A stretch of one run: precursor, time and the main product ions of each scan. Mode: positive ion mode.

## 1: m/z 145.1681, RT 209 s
- 145.168   999
- 89.089   468
- 103.108   261
- 75.067   137
- 109.136   85
- 87.070   68
- 90.091   41
- 125.139   37
- 100.109   24
- 79.021   23

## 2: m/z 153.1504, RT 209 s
- 153.151   999
- 135.135   395
- 98.021   110
- 123.132   89
- 82.091   68
- 127.151   51
- 136.138   48
- 119.055   46
- 110.118   45
- 122.118   45

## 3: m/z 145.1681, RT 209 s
- 145.168   999
- 89.087   596
- 103.107   311
- 75.067   97
- 83.074   86
- 122.056   69
- 101.089   65
- 107.107   58
- 121.124   58
- 97.099   41

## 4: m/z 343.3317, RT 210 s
- 86.123   999
- 118.123   805
- 198.213   704
- 132.145   339
- 335.254   257
- 240.156   211
- 184.191   169
- 268.158   141
- 240.305   128
- 116.107   125

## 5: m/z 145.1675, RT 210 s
- 145.166   999
- 89.086   419
- 103.107   356
- 122.057   150
- 84.986   142
- 121.118   95
- 75.067   92
- 121.060   78
- 97.081   72
- 101.098   68

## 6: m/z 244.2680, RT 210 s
- 118.123   999
- 120.120   333
- 244.269   162
- 127.151   154
- 206.115   122
- 198.247   114
- 233.203   114
- 112.067   111
- 181.154   105
- 177.135   100

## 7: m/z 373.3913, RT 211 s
- 355.372   999
- 356.379   266
- 373.395   212
- 239.256   149
- 245.230   131
- 213.229   122
- 167.125   77
- 259.247   77
- 93.100   73
- 120.126   67

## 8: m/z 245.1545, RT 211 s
- 245.153   999
- 120.117   420
- 118.123   342
- 127.150   166
- 103.083   98
- 154.113   91
- 217.208   88
- 193.179   81
- 129.141   73
- 198.249   73

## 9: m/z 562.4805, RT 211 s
- 344.291   999
- 217.201   815
- 118.121   715
- 295.255   616
- 342.290   545
- 120.116   509
- 455.415   461
- 199.172   457
- 559.529   435
- 486.428   428

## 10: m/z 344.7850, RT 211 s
- 335.253   999
- 86.123   881
- 132.142   625
- 116.105   527
- 240.151   381
- 218.128   287
- 181.139   208
- 130.114   197
- 198.217   193
- 336.259   189

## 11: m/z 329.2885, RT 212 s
- 148.122   999
- 329.289   822
- 208.161   662
- 149.126   98
- 209.167   81
- 120.082   41

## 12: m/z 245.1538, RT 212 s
- 245.154   999
- 120.116   285
- 154.119   72
- 217.200   70
- 141.173   39
- 215.139   39
- 118.131   37
- 181.126   36
- 100.068   35
- 229.269   35

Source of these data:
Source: Escherichia coli
Instrument: maXis 4G
Preparation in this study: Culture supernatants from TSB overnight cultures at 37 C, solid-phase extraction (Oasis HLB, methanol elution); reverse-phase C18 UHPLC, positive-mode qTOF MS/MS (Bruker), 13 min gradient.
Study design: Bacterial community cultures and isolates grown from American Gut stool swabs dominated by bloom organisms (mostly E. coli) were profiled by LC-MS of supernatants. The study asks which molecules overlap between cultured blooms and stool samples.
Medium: tryptic soy broth
Extract: solid-phase extraction, methanol eluate
Material: culture supernatant
Title: AMG Bloom Attack
Accession: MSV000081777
